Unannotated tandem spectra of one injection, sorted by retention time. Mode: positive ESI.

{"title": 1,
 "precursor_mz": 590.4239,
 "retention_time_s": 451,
 "peakList": [[133.0876, 2], [165.0903, 2], [177.1140, 1], [189.1609, 1], [191.1062, 1], [247.2062, 5], [291.2352, 9], [335.2622, 5], [359.2185, 4], [427.3080, 2], [447.2569, 4], [555.3909, 2], [573.4033, 31], [590.4254, 100]]}

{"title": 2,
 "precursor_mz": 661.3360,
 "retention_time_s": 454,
 "peakList": [[301.1381, 18], [494.2364, 91], [601.2357, 100]]}

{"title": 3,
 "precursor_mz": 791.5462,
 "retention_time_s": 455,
 "peakList": [[87.0553, 8], [128.1196, 1], [129.1024, 34], [685.4310, 13], [791.5454, 100]]}

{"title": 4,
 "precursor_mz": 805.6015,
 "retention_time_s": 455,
 "peakList": [[142.1344, 8], [143.1177, 22], [143.1545, 100], [414.2855, 9], [415.2751, 6], [663.4572, 4], [685.4460, 7], [745.4335, 22]]}

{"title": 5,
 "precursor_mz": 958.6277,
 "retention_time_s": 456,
 "peakList": [[551.3278, 4], [607.3881, 12], [663.4523, 100], [680.4762, 42], [958.6307, 8]]}

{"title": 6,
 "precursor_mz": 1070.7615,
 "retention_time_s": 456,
 "peakList": [[551.3287, 4], [607.3940, 8], [663.4493, 100], [680.4792, 29], [1070.7646, 16]]}

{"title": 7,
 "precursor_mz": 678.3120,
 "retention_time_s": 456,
 "peakList": [[247.2052, 10], [580.5338, 100], [580.5598, 36], [607.3635, 30], [661.4367, 39]]}

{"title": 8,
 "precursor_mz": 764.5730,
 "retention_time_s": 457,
 "peakList": [[101.1081, 1], [102.1287, 16], [184.0727, 4], [185.0752, 1], [495.2644, 1], [551.3248, 1], [579.5344, 19], [607.3928, 3], [663.4528, 10], [764.5748, 100]]}

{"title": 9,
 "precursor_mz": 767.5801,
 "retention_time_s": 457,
 "peakList": [[102.1283, 5], [103.1327, 2], [553.3394, 1], [580.5362, 1], [581.5391, 2], [582.5444, 3], [582.5659, 2], [608.4110, 1], [663.4676, 1], [664.4501, 3], [665.4479, 2], [666.4543, 2], [685.4343, 53], [767.5706, 100]]}

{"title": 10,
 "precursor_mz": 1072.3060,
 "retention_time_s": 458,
 "peakList": [[223.0625, 1], [266.9998, 1], [281.0502, 3], [341.0153, 3], [355.0695, 12], [371.0988, 11], [415.0348, 1], [429.0898, 7], [445.1203, 8], [503.1053, 4], [519.1360, 2], [1021.2267, 1], [1037.2703, 10], [1072.3076, 100]]}

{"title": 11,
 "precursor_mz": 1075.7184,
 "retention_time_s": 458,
 "peakList": [[413.2674, 14], [685.4357, 86], [1075.7120, 100]]}

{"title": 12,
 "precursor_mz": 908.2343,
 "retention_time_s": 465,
 "peakList": [[223.0633, 1], [267.0011, 1], [281.0523, 4], [297.0854, 1], [341.0181, 4], [355.0687, 13], [371.1004, 17], [429.0858, 7], [445.1166, 11], [447.0958, 1], [503.1036, 1], [519.1362, 2], [521.1258, 1], [908.2366, 100]]}

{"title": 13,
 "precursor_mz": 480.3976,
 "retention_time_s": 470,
 "peakList": [[88.1120, 100], [89.0715, 4], [89.1159, 35], [90.0718, 7], [90.1200, 9], [149.0245, 2], [167.9918, 18], [210.1079, 4], [355.0707, 5], [372.9717, 10], [439.3315, 11], [463.3958, 17]]}

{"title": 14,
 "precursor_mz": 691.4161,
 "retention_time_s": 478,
 "peakList": [[301.1401, 29], [413.2650, 100], [691.4188, 33]]}

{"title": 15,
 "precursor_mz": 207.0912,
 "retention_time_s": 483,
 "peakList": [[65.9263, 23], [80.9560, 20], [124.9369, 48], [128.9559, 17], [149.0207, 29], [150.0223, 18], [151.0300, 95], [165.9522, 48], [165.9663, 100], [165.9948, 19], [172.1029, 53], [189.0570, 25], [189.0887, 86], [189.1735, 20]]}

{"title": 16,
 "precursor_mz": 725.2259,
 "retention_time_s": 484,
 "peakList": [[59.0630, 7], [335.1207, 17], [335.1496, 2], [413.2661, 11], [496.2657, 6], [553.3372, 3], [560.8212, 4], [602.9643, 2], [664.4472, 5], [664.4738, 3], [664.9514, 3], [665.3518, 4], [665.4681, 18], [725.2337, 100]]}

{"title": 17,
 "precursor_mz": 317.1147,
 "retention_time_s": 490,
 "peakList": [[88.1153, 2], [97.1035, 1], [98.9783, 1], [128.9523, 2], [156.0620, 1], [197.0242, 1], [210.9957, 1], [256.9631, 16], [282.1432, 2], [282.2476, 5], [300.1951, 1], [300.2164, 1], [300.2775, 1], [317.1142, 100]]}

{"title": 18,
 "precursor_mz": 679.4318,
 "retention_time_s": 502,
 "peakList": [[399.1163, 3], [455.1784, 16], [511.2421, 100], [567.3043, 46], [581.5388, 8], [623.3672, 52], [662.4517, 8], [663.4482, 3]]}

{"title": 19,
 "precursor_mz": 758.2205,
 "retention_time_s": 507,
 "peakList": [[147.0649, 1], [207.0316, 1], [221.0835, 3], [281.0502, 13], [295.1011, 1], [326.9653, 1], [341.0179, 5], [355.0691, 4], [415.0356, 4], [429.0884, 7], [503.1064, 11], [741.1932, 1], [755.7960, 1], [758.2208, 100]]}

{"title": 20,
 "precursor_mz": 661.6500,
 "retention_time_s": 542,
 "peakList": [[346.3391, 7], [360.3533, 7], [626.6120, 100], [644.6318, 3], [661.6503, 14]]}

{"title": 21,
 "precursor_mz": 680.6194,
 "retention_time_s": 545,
 "peakList": [[439.2015, 2], [495.2641, 8], [551.3286, 10], [607.3893, 16], [663.4529, 62], [680.6201, 100]]}

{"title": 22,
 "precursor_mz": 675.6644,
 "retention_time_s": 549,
 "peakList": [[360.3521, 20], [640.6279, 100], [658.6398, 3], [675.6659, 13]]}

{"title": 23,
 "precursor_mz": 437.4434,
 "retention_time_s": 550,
 "peakList": [[88.1134, 23], [149.0282, 4], [217.0509, 13], [261.0398, 30], [279.0482, 5], [295.1977, 3], [350.3374, 6], [377.1248, 100], [377.2165, 4], [378.1288, 11], [392.2790, 5], [392.3142, 5], [395.1353, 3], [437.4496, 32]]}

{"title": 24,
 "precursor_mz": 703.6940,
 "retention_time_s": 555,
 "peakList": [[343.2438, 2], [423.3274, 5], [680.6254, 15], [703.6944, 100]]}

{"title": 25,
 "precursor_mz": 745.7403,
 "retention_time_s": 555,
 "peakList": [[59.0617, 3], [88.0756, 2], [88.1129, 40], [679.5995, 12], [680.6080, 5], [685.4254, 5], [685.5159, 7], [685.6102, 5], [745.7441, 100]]}

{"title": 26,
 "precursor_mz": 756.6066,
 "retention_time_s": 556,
 "peakList": [[337.2414, 11], [397.3001, 1], [416.3098, 1], [696.5856, 28], [756.6050, 100]]}

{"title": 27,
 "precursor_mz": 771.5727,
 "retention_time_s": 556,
 "peakList": [[114.0890, 10], [352.2155, 69], [360.3668, 14], [413.2663, 15], [431.2841, 68], [640.6328, 74], [655.6948, 18], [706.4554, 87], [711.5543, 100], [711.5940, 33], [730.4209, 19], [730.4563, 24], [753.5773, 15], [754.5036, 5]]}

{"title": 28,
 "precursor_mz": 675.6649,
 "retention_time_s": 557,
 "peakList": [[360.3517, 15], [640.6279, 100], [658.6389, 3], [675.6655, 12]]}

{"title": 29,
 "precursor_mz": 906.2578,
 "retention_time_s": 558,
 "peakList": [[207.0313, 1], [221.0833, 3], [281.0508, 3], [295.1022, 1], [341.0172, 3], [355.0691, 10], [415.0362, 1], [429.0873, 16], [489.0554, 1], [503.1065, 2], [577.1284, 1], [651.1434, 1], [889.2333, 1], [906.2592, 100]]}

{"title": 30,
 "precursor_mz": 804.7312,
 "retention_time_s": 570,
 "peakList": [[223.0635, 3], [281.0483, 7], [355.0697, 13], [371.1007, 15], [372.1058, 6], [413.2653, 100], [414.2688, 96], [429.0872, 6], [445.1198, 5], [500.6871, 3], [744.4624, 11], [744.6234, 8], [786.6611, 5], [804.7298, 39]]}

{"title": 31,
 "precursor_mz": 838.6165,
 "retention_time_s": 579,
 "peakList": [[521.2610, 3], [549.2948, 1], [551.5077, 1], [744.4581, 1], [761.5065, 30], [773.5399, 22], [791.5505, 21], [802.4130, 1], [803.5826, 2], [803.6237, 1], [820.5865, 1], [821.5953, 2], [821.6236, 1], [838.6281, 100]]}

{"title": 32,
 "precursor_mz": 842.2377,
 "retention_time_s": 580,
 "peakList": [[223.0635, 9], [281.0529, 14], [297.0855, 7], [341.0207, 11], [355.0718, 36], [356.0711, 13], [357.0630, 7], [371.1030, 35], [372.1006, 10], [373.0971, 6], [429.0930, 13], [430.0896, 7], [445.1239, 18], [842.2455, 100]]}

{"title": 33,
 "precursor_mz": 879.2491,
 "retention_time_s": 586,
 "peakList": [[223.0629, 6], [281.0520, 13], [297.0821, 6], [341.0174, 9], [355.0695, 32], [356.0714, 12], [357.0657, 5], [371.0993, 32], [372.1016, 12], [429.0880, 15], [430.0853, 7], [445.1200, 14], [446.1175, 5], [879.2522, 100]]}

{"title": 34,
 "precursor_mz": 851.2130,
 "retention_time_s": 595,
 "peakList": [[545.7524, 1], [546.7589, 15], [547.3460, 1], [547.7666, 16], [548.7750, 12], [549.7806, 5], [610.8722, 12], [611.8790, 8], [612.8870, 4], [613.8900, 1], [799.6277, 1], [815.6719, 1], [816.6576, 1], [851.2202, 100]]}

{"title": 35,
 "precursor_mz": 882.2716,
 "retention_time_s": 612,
 "peakList": [[576.8047, 1], [577.8102, 12], [578.8165, 13], [579.8213, 10], [580.8285, 6], [581.8372, 3], [608.8604, 1], [609.8666, 7], [610.8720, 7], [611.8771, 5], [612.8812, 3], [613.8914, 1], [882.2679, 100]]}

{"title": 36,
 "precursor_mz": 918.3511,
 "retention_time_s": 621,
 "peakList": [[611.9205, 3], [612.8851, 21], [613.8903, 76], [614.8986, 21], [615.8975, 2], [915.4166, 3], [918.3497, 100]]}

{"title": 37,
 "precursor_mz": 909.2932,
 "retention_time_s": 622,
 "peakList": [[603.8259, 1], [604.8345, 10], [605.8402, 12], [606.8460, 11], [607.8534, 10], [608.8584, 9], [609.8640, 7], [610.8712, 6], [611.8782, 3], [612.8889, 2], [909.2968, 100]]}

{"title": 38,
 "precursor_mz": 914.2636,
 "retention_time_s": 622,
 "peakList": [[608.8597, 14], [609.8653, 94], [610.8721, 100], [611.8779, 85], [612.8845, 57], [613.8908, 27], [614.8922, 4], [911.4020, 4]]}

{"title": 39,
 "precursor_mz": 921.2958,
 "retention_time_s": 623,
 "peakList": [[611.8770, 1], [612.8836, 1], [613.8909, 4], [614.8947, 13], [615.8976, 20], [616.9008, 18], [617.9018, 1], [632.8532, 1], [633.8594, 1], [918.3640, 1], [921.3026, 100]]}

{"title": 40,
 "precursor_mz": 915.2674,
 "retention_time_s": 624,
 "peakList": [[609.8659, 20], [610.8711, 98], [611.8774, 100], [612.8835, 79], [613.8903, 43], [614.8937, 7], [912.4120, 4]]}

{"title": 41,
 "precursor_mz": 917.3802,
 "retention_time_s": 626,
 "peakList": [[610.8724, 2], [611.8785, 22], [612.8842, 100], [613.8909, 77], [614.8950, 14], [914.4175, 3]]}

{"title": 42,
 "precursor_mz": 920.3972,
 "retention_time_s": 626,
 "peakList": [[612.8842, 2], [613.8910, 35], [614.8949, 86], [615.8974, 100], [616.8992, 5], [917.3838, 4]]}

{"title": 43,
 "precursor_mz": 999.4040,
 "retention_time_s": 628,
 "peakList": [[102.1255, 2], [102.1328, 2], [613.8884, 6], [721.4834, 12], [744.4486, 4], [841.7012, 2], [914.2241, 8], [914.2817, 1], [917.2480, 2], [917.2797, 9], [939.5826, 1], [999.4111, 100]]}

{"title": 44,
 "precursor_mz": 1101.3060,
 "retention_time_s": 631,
 "peakList": [[266.9992, 2], [281.0500, 5], [341.0187, 4], [355.0701, 15], [356.0687, 5], [371.1013, 18], [372.1027, 5], [429.0881, 10], [430.0914, 3], [445.1196, 10], [446.1186, 4], [503.1059, 3], [519.1325, 2], [1101.3099, 100]]}

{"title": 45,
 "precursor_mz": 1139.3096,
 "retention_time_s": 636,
 "peakList": [[281.0454, 4], [355.0692, 11], [356.0815, 4], [371.1026, 15], [372.0990, 3], [373.1019, 6], [415.0474, 3], [429.0853, 7], [445.1123, 10], [447.1276, 3], [503.1291, 3], [956.3488, 4], [1079.3885, 6], [1139.3242, 100]]}

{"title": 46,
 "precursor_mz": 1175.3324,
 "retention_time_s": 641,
 "peakList": [[266.9971, 2], [281.0512, 4], [341.0118, 4], [355.0708, 12], [356.0626, 2], [371.1011, 13], [372.1010, 4], [373.0994, 2], [429.0909, 9], [430.0882, 5], [445.1222, 9], [446.1204, 3], [503.1054, 3], [1175.3286, 100]]}

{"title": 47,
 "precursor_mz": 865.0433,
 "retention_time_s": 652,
 "peakList": [[577.5177, 4], [579.5324, 100], [579.5665, 6]]}

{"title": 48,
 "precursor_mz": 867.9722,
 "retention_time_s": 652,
 "peakList": [[253.2525, 4], [254.2558, 2], [578.6887, 3], [579.5328, 76], [580.5369, 100], [582.1205, 5], [865.0518, 4]]}

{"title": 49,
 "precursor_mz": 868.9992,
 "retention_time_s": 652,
 "peakList": [[253.2519, 2], [579.5339, 47], [580.5369, 95], [581.5396, 100], [866.0503, 2]]}

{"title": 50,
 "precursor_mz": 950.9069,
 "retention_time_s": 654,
 "peakList": [[100.1110, 1], [102.0905, 2], [102.1277, 19], [579.5236, 4], [581.5340, 1], [933.7146, 1], [950.9003, 100]]}

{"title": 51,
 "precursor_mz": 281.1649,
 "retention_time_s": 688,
 "peakList": [[121.0286, 3], [122.0319, 3], [123.0340, 3], [149.0231, 60], [150.0268, 81], [151.0284, 100], [205.0866, 4], [206.0887, 9], [207.0910, 23], [281.1655, 28]]}

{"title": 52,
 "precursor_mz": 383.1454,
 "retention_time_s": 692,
 "peakList": [[301.1406, 100], [383.1431, 13]]}

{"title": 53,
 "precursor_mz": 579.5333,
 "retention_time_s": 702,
 "peakList": [[301.1407, 100], [579.5341, 11]]}

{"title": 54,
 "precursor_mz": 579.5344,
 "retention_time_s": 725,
 "peakList": [[301.1407, 100], [579.5339, 11]]}

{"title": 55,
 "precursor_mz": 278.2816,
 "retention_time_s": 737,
 "peakList": [[88.1125, 2], [98.9754, 33], [104.9926, 2], [149.0231, 78], [158.0118, 100], [159.0161, 3], [176.0243, 3], [205.0854, 44], [218.0313, 9], [218.0701, 16], [243.1197, 5], [261.1281, 2], [261.2430, 4]]}

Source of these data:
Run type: standard
Method: positive mode
Material: lipid standards
Dataset: Metabolomics Workbench ST000753 - GNPS - Comparison of the metabolome and lipidome of wild type and mdx/mTR mice
